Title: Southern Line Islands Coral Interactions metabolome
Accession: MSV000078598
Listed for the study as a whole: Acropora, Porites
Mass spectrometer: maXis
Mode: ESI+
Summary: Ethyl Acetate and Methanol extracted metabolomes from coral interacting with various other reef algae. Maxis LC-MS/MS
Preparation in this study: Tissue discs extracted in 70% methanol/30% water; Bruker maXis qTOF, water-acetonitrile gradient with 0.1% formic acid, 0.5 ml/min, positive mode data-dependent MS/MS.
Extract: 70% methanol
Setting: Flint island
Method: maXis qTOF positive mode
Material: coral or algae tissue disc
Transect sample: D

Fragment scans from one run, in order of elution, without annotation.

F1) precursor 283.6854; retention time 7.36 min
99.117 / 0.691
104.104 / 0.836
106.114 / 0.673
111.115 / 0.836
112.992 / 0.673
117.073 / 0.782
118.921 / 0.709
135.129 / 1.000
139.109 / 0.873
143.017 / 0.964
148.961 / 0.709
151.106 / 0.727
162.005 / 0.673
173.036 / 0.764
180.951 / 0.727
180.982 / 0.691
181.022 / 0.655
182.004 / 0.746
192.950 / 0.746
203.084 / 0.673
213.112 / 0.764
228.985 / 0.673
234.920 / 0.636
240.033 / 0.636
243.170 / 0.655
253.155 / 0.673
263.936 / 0.727
280.078 / 0.655

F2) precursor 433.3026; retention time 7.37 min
104.109 / 1.000
107.084 / 0.672
111.056 / 0.672
132.993 / 0.656
167.080 / 0.625
177.049 / 0.735
184.069 / 0.625
184.115 / 0.656
191.074 / 0.844
191.102 / 0.672
203.965 / 0.625
225.090 / 0.625
236.139 / 0.797
236.167 / 0.625
282.277 / 0.641
286.237 / 0.641
289.252 / 0.688
294.177 / 0.656
299.196 / 0.625
304.185 / 0.625
304.685 / 0.782
312.297 / 0.797
314.006 / 0.844
332.202 / 0.782
345.288 / 0.688
347.017 / 0.672
415.283 / 0.953
430.323 / 0.703

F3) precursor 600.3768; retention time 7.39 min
104.106 / 0.304
126.089 / 0.089
238.921 / 0.085
263.154 / 0.093
283.274 / 0.087
311.177 / 0.087
316.940 / 0.098
325.092 / 0.102
350.317 / 0.095
352.077 / 0.098
352.200 / 0.089
358.112 / 0.113
361.210 / 0.124
383.210 / 0.098
384.122 / 0.093
388.241 / 0.139
433.277 / 0.087
438.808 / 0.115
442.188 / 0.093
451.248 / 0.137
473.298 / 1.000
474.292 / 0.273
497.239 / 0.087
514.233 / 0.091
532.377 / 0.369
533.378 / 0.189
556.265 / 0.100
597.279 / 0.089

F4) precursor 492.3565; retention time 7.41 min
104.104 / 0.211
121.100 / 0.216
139.117 / 0.281
140.068 / 0.234
161.135 / 0.234
179.142 / 0.222
180.169 / 0.251
187.141 / 0.275
217.969 / 0.257
226.014 / 0.281
237.079 / 0.222
266.221 / 0.211
267.144 / 0.281
293.980 / 0.304
295.049 / 0.216
316.661 / 0.322
320.330 / 1.000
321.329 / 0.474
338.339 / 0.877
356.934 / 0.246
361.268 / 0.251
405.300 / 0.222
418.310 / 0.216
427.357 / 0.222
431.374 / 0.222
489.291 / 0.269
489.335 / 0.310
490.252 / 0.246

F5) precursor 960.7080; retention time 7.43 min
104.106 / 0.097
105.110 / 0.044
269.008 / 0.049
301.107 / 0.047
473.306 / 0.111
532.374 / 1.000
533.376 / 0.361
534.380 / 0.104
549.354 / 0.042
594.322 / 0.048
607.431 / 0.043
666.435 / 0.049

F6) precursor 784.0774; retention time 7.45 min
101.064 / 0.279
104.106 / 0.312
173.112 / 0.273
181.095 / 0.279
237.183 / 0.266
247.087 / 0.234
260.161 / 0.305
310.199 / 0.214
311.177 / 0.286
377.265 / 0.214
378.293 / 0.221
381.214 / 0.325
382.235 / 0.299
390.279 / 0.260
420.350 / 0.253
421.285 / 0.253
433.261 / 0.214
433.293 / 0.253
433.331 / 0.227
466.331 / 0.221
510.398 / 0.338
529.863 / 0.299
532.376 / 1.000
545.368 / 0.318
585.225 / 0.227
722.278 / 0.318
738.257 / 0.221
781.535 / 0.305

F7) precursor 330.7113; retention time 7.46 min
60.029 / 0.341
107.086 / 0.603
119.092 / 0.325
133.098 / 0.333
136.930 / 0.325
137.140 / 0.373
143.084 / 0.540
145.099 / 0.325
148.976 / 0.333
150.044 / 0.452
187.117 / 0.476
209.133 / 0.333
211.089 / 0.357
226.169 / 0.444
234.149 / 0.325
242.094 / 0.333
256.017 / 0.341
257.139 / 0.325
267.164 / 0.333
275.172 / 1.000
285.184 / 0.357
285.252 / 0.405
289.249 / 0.405
292.684 / 0.468
295.199 / 0.389
300.961 / 0.333
311.258 / 0.341
329.196 / 0.357

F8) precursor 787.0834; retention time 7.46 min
104.105 / 0.310
126.087 / 0.232
133.087 / 0.268
195.148 / 0.322
298.147 / 0.226
370.722 / 0.262
377.323 / 0.238
388.257 / 0.303
389.242 / 0.310
390.228 / 0.226
392.220 / 0.244
392.311 / 0.268
405.167 / 0.238
419.239 / 0.387
419.273 / 0.244
424.158 / 0.226
433.293 / 0.244
434.343 / 0.256
451.287 / 0.232
473.199 / 0.274
473.316 / 0.244
487.546 / 0.238
532.378 / 1.000
533.372 / 0.351
534.381 / 0.238
740.308 / 0.262
750.834 / 0.250
784.555 / 0.387

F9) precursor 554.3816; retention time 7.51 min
125.101 / 0.526
141.912 / 0.487
177.129 / 0.474
199.144 / 0.500
201.107 / 0.487
275.137 / 0.564
290.146 / 0.538
290.207 / 0.590
309.133 / 0.500
313.231 / 0.705
325.110 / 0.538
325.156 / 0.474
364.202 / 0.590
393.300 / 0.551
410.254 / 0.679
435.189 / 0.731
445.307 / 0.500
461.200 / 0.474
463.434 / 0.526
465.077 / 0.615
498.345 / 0.487
499.292 / 1.000
499.324 / 0.974
500.341 / 0.602
506.280 / 0.602
542.865 / 0.705
551.348 / 0.910
552.336 / 0.513

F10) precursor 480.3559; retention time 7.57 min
98.982 / 0.149
104.106 / 0.080
105.101 / 0.075
119.088 / 0.090
123.048 / 0.086
124.083 / 0.076
142.033 / 0.075
155.010 / 0.085
162.055 / 0.086
169.196 / 0.075
184.078 / 0.085
223.129 / 0.081
254.135 / 0.073
288.186 / 0.086
308.329 / 1.000
309.105 / 0.096
309.334 / 0.345
318.849 / 0.073
326.338 / 0.201
327.047 / 0.078
327.344 / 0.119
367.364 / 0.073
371.154 / 0.073
406.295 / 0.114
415.195 / 0.093
423.145 / 0.106
462.330 / 0.134
463.320 / 0.104

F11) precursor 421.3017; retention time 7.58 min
119.086 / 0.200
123.048 / 0.234
131.089 / 0.259
138.125 / 0.219
146.067 / 0.244
147.123 / 0.239
186.132 / 0.195
193.079 / 0.205
195.134 / 0.200
250.143 / 0.366
282.083 / 0.219
297.124 / 0.229
297.192 / 0.234
309.196 / 0.224
318.252 / 0.273
319.215 / 0.259
332.198 / 0.239
360.258 / 0.205
361.188 / 0.205
361.235 / 0.195
363.199 / 0.205
363.286 / 0.200
367.147 / 0.215
378.177 / 0.215
402.263 / 0.219
403.280 / 1.000
404.283 / 0.468
419.275 / 0.444

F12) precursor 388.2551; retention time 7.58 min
93.073 / 0.244
97.033 / 0.249
107.084 / 0.213
121.100 / 0.487
123.041 / 0.213
149.022 / 0.457
155.088 / 0.254
159.124 / 0.264
176.113 / 0.279
194.115 / 0.371
198.073 / 0.259
201.044 / 0.223
203.922 / 0.208
204.960 / 0.264
206.065 / 0.208
241.191 / 0.300
243.185 / 0.213
255.106 / 0.274
262.171 / 0.391
265.877 / 0.208
298.243 / 0.218
300.212 / 0.213
301.127 / 0.234
323.164 / 0.249
341.176 / 1.000
341.224 / 0.289
342.183 / 0.218
388.256 / 0.228

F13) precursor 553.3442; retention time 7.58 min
119.086 / 0.976
131.084 / 0.585
133.098 / 0.598
141.046 / 0.573
143.088 / 0.659
161.060 / 0.695
163.107 / 0.659
173.128 / 0.598
176.137 / 0.585
183.139 / 0.756
199.112 / 0.585
209.098 / 0.634
209.124 / 1.000
224.153 / 0.695
225.160 / 0.841
237.159 / 0.792
249.124 / 0.646
254.138 / 0.610
261.156 / 0.622
278.901 / 0.659
319.208 / 0.890
341.180 / 0.646
343.204 / 0.598
393.237 / 0.585
398.230 / 0.646
529.359 / 0.988
550.382 / 0.585
551.331 / 0.720

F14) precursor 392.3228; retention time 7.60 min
113.066 / 0.144
119.084 / 0.167
133.069 / 0.144
136.072 / 0.154
149.026 / 0.336
150.093 / 0.163
157.100 / 0.147
164.103 / 0.250
165.082 / 0.176
175.113 / 0.138
178.852 / 0.160
183.128 / 0.167
188.123 / 0.157
191.206 / 0.144
209.153 / 0.141
253.187 / 0.186
260.052 / 0.147
262.177 / 1.000
263.106 / 0.151
263.179 / 0.176
264.196 / 0.138
275.203 / 0.170
276.185 / 0.199
277.189 / 0.138
304.219 / 0.147
307.108 / 0.151
355.225 / 0.147
382.965 / 0.154

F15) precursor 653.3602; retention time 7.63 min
131.081 / 0.460
134.106 / 0.398
155.089 / 0.425
155.143 / 0.372
268.121 / 0.425
283.135 / 0.363
299.155 / 0.434
303.089 / 0.487
335.138 / 0.372
338.209 / 0.469
339.213 / 0.425
347.192 / 0.814
348.198 / 1.000
351.194 / 0.451
351.652 / 0.434
363.276 / 0.434
367.148 / 0.460
374.292 / 0.584
391.240 / 0.372
429.281 / 0.416
475.241 / 0.416
523.182 / 0.478
532.325 / 0.513
549.177 / 0.522
576.316 / 0.770
594.309 / 0.425
635.335 / 0.389
651.244 / 0.849

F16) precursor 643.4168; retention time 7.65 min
152.148 / 0.085
163.004 / 0.087
183.042 / 0.117
184.077 / 0.081
186.073 / 0.078
196.072 / 0.078
245.111 / 0.079
249.172 / 0.083
262.187 / 0.081
288.241 / 0.104
325.199 / 0.295
327.206 / 0.115
327.278 / 0.083
331.193 / 0.106
334.165 / 0.083
341.177 / 1.000
342.180 / 0.482
352.930 / 0.093
359.192 / 0.238
361.200 / 0.157
362.699 / 0.085
363.290 / 0.096
367.262 / 0.134
374.298 / 0.104
375.234 / 0.104
377.261 / 0.079
431.233 / 0.108
624.839 / 0.085

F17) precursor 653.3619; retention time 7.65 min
111.041 / 0.375
137.058 / 0.350
155.108 / 0.375
181.009 / 0.492
193.110 / 0.367
219.084 / 0.333
253.140 / 0.367
301.072 / 0.350
301.155 / 0.367
311.149 / 0.333
331.689 / 0.342
347.194 / 0.742
348.199 / 1.000
359.193 / 0.450
366.214 / 0.350
368.252 / 0.358
371.255 / 0.333
374.301 / 0.625
386.173 / 0.358
409.232 / 0.475
476.312 / 0.358
501.268 / 0.375
566.228 / 0.400
576.312 / 0.625
593.325 / 0.383
609.353 / 0.375
637.344 / 0.367
651.250 / 0.967

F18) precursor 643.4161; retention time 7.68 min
104.122 / 0.114
110.101 / 0.077
147.094 / 0.082
207.100 / 0.096
221.157 / 0.090
276.196 / 0.122
289.093 / 0.086
290.151 / 0.082
298.333 / 0.081
301.143 / 0.081
302.206 / 0.086
325.201 / 0.118
326.204 / 0.086
335.287 / 0.077
339.036 / 0.084
341.178 / 1.000
342.182 / 0.193
343.188 / 0.152
343.216 / 0.084
361.197 / 0.096
362.271 / 0.084
374.298 / 0.082
376.333 / 0.114
432.077 / 0.086
500.493 / 0.082
585.340 / 0.086
587.369 / 0.084
628.342 / 0.086

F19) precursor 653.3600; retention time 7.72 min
85.006 / 0.316
113.072 / 0.251
184.069 / 0.234
204.087 / 0.316
277.140 / 0.316
286.312 / 0.287
289.110 / 0.304
307.134 / 0.275
310.237 / 0.251
316.193 / 0.310
327.227 / 0.333
335.910 / 0.240
341.172 / 0.246
347.195 / 0.965
348.201 / 1.000
349.157 / 0.404
374.300 / 0.421
385.200 / 0.298
388.248 / 0.760
393.881 / 0.251
401.175 / 0.246
429.260 / 0.257
536.319 / 0.263
557.111 / 0.246
557.305 / 0.263
575.305 / 0.257
579.351 / 0.263
635.355 / 0.556

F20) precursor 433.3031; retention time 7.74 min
107.053 / 0.407
121.060 / 0.303
144.095 / 0.317
147.041 / 0.372
156.995 / 0.345
159.115 / 0.310
173.099 / 0.303
193.071 / 0.338
200.126 / 0.324
201.050 / 0.386
204.087 / 0.303
229.124 / 0.317
233.142 / 0.297
241.086 / 0.310
251.114 / 0.297
279.169 / 0.414
281.021 / 0.297
321.235 / 0.345
341.178 / 0.503
357.198 / 0.365
383.254 / 0.462
383.288 / 0.297
401.238 / 0.310
401.265 / 0.538
415.279 / 0.586
416.286 / 1.000
431.254 / 0.759
431.300 / 0.290

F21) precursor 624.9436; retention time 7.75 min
105.905 / 0.081
113.059 / 0.081
145.097 / 0.079
153.099 / 0.079
157.086 / 0.091
159.115 / 0.090
161.136 / 0.079
171.099 / 0.081
174.137 / 0.097
175.147 / 0.134
195.134 / 0.117
195.156 / 0.097
257.190 / 0.081
286.304 / 0.082
302.126 / 0.090
303.232 / 0.224
304.239 / 0.143
309.284 / 0.084
319.134 / 0.091
325.198 / 0.441
341.178 / 1.000
342.178 / 0.194
344.202 / 0.088
347.197 / 0.167
347.223 / 0.111
374.307 / 0.115
605.386 / 0.082
623.329 / 0.147

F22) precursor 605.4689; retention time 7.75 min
95.089 / 0.411
107.088 / 0.738
109.103 / 0.411
121.102 / 1.000
133.087 / 0.458
149.137 / 0.430
155.088 / 0.589
157.105 / 0.495
161.128 / 0.701
163.154 / 0.421
179.076 / 0.439
187.155 / 0.467
189.161 / 0.477
191.179 / 0.448
205.120 / 0.430
233.145 / 0.467
237.100 / 0.421
244.189 / 0.448
262.145 / 0.421
277.174 / 0.523
277.211 / 0.411
293.031 / 0.439
295.849 / 0.589
302.205 / 0.691
303.232 / 0.458
325.202 / 0.748
347.196 / 0.421
377.218 / 0.430

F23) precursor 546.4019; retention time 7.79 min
104.108 / 0.234
155.947 / 0.137
179.180 / 0.131
207.035 / 0.156
217.088 / 0.150
231.096 / 0.134
245.114 / 0.131
251.117 / 0.153
285.040 / 0.146
289.150 / 0.134
305.690 / 0.137
312.678 / 0.143
315.101 / 0.199
316.193 / 0.143
337.821 / 0.178
379.208 / 0.140
380.166 / 0.137
409.038 / 0.137
411.396 / 0.168
447.275 / 0.146
449.289 / 0.150
465.236 / 0.143
473.284 / 0.137
487.314 / 1.000
488.310 / 0.268
489.321 / 0.237
525.104 / 0.168
536.315 / 0.159

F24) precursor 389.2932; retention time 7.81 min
56.017 / 0.525
105.072 / 0.667
107.087 / 0.465
131.095 / 0.475
133.101 / 0.555
141.079 / 0.475
155.059 / 0.505
156.092 / 0.555
159.080 / 0.505
168.087 / 0.455
169.100 / 0.788
175.113 / 0.545
176.917 / 0.505
179.068 / 0.465
181.101 / 0.737
182.099 / 0.455
183.117 / 1.000
195.114 / 0.717
197.134 / 0.707
201.050 / 0.495
201.162 / 0.828
209.134 / 0.465
238.168 / 0.858
239.180 / 0.475
262.175 / 0.828
285.177 / 0.465
292.174 / 0.465
373.282 / 0.555

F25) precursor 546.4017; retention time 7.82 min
82.097 / 0.209
104.107 / 0.487
111.041 / 0.175
186.138 / 0.175
191.105 / 0.226
211.127 / 0.158
235.143 / 0.179
250.118 / 0.158
280.298 / 0.167
307.195 / 0.162
309.239 / 0.188
331.102 / 0.171
339.235 / 0.158
343.179 / 0.192
368.254 / 0.162
380.205 / 0.184
397.353 / 0.205
407.233 / 0.167
407.285 / 0.192
409.135 / 0.167
459.254 / 0.184
469.181 / 0.192
473.311 / 0.197
487.323 / 1.000
488.316 / 0.406
502.464 / 0.175
503.071 / 0.167
529.368 / 0.175

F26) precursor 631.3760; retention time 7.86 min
121.059 / 0.510
149.057 / 0.451
149.097 / 0.608
157.100 / 0.529
171.119 / 0.516
181.123 / 1.000
185.134 / 0.412
189.129 / 0.542
193.108 / 0.503
197.134 / 0.477
211.148 / 0.582
221.127 / 0.386
223.152 / 0.451
229.094 / 0.399
237.089 / 0.359
263.136 / 0.588
271.138 / 0.451
289.158 / 0.542
305.196 / 0.392
313.189 / 0.431
319.200 / 0.797
320.207 / 0.392
329.190 / 0.503
353.226 / 0.405
355.216 / 0.425
374.295 / 0.497
453.235 / 0.451
553.328 / 0.529

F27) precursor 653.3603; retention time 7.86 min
115.077 / 0.494
121.126 / 0.566
147.119 / 0.566
208.110 / 0.590
209.122 / 0.711
236.746 / 0.542
244.803 / 0.506
257.280 / 0.518
261.140 / 0.566
265.125 / 0.542
274.221 / 0.494
279.130 / 0.530
305.189 / 0.542
309.173 / 0.566
339.202 / 0.554
347.186 / 0.542
374.303 / 0.855
375.208 / 0.494
428.259 / 0.518
440.266 / 0.518
483.792 / 0.530
538.341 / 0.566
576.323 / 1.000
593.322 / 0.771
594.310 / 0.687
594.360 / 0.530
635.333 / 0.843
636.336 / 0.687

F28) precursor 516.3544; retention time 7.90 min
120.969 / 0.072
123.037 / 0.098
131.085 / 0.127
133.085 / 0.089
165.003 / 0.072
174.080 / 0.092
176.993 / 0.468
178.004 / 0.084
229.109 / 0.072
231.189 / 0.075
259.160 / 0.072
263.164 / 0.075
277.095 / 0.072
317.029 / 0.075
333.227 / 0.073
393.339 / 0.138
395.339 / 0.073
429.272 / 0.073
429.373 / 0.126
433.679 / 0.073
455.291 / 0.079
456.297 / 0.126
459.305 / 0.073
473.297 / 1.000
474.301 / 0.323
475.315 / 0.195
476.302 / 0.119
476.964 / 0.108

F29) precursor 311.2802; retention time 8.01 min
62.924 / 0.361
95.089 / 0.320
105.069 / 0.377
115.052 / 0.312
116.061 / 0.328
119.098 / 0.328
125.097 / 0.303
129.083 / 0.295
131.088 / 1.000
133.106 / 0.361
135.046 / 0.541
143.089 / 0.418
144.088 / 0.434
145.099 / 0.328
149.135 / 0.344
151.114 / 0.344
155.082 / 0.344
157.106 / 0.320
159.117 / 0.361
161.095 / 0.344
161.133 / 0.385
171.128 / 0.312
179.034 / 0.434
189.129 / 0.394
200.071 / 0.295
235.059 / 0.312
252.141 / 0.320
254.193 / 0.320

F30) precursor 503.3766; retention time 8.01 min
119.086 / 0.534
123.093 / 0.546
142.074 / 0.546
154.102 / 0.523
181.106 / 0.625
233.058 / 0.580
235.170 / 0.546
240.117 / 0.557
273.171 / 0.580
288.685 / 0.534
295.199 / 0.671
331.252 / 0.705
334.170 / 0.546
343.265 / 0.557
348.184 / 0.591
350.245 / 0.591
355.229 / 0.909
361.210 / 1.000
361.273 / 0.682
367.227 / 0.739
385.210 / 0.534
385.242 / 0.841
413.201 / 0.580
441.295 / 0.546
459.345 / 0.761
499.779 / 0.603
501.376 / 0.761
503.377 / 1.000
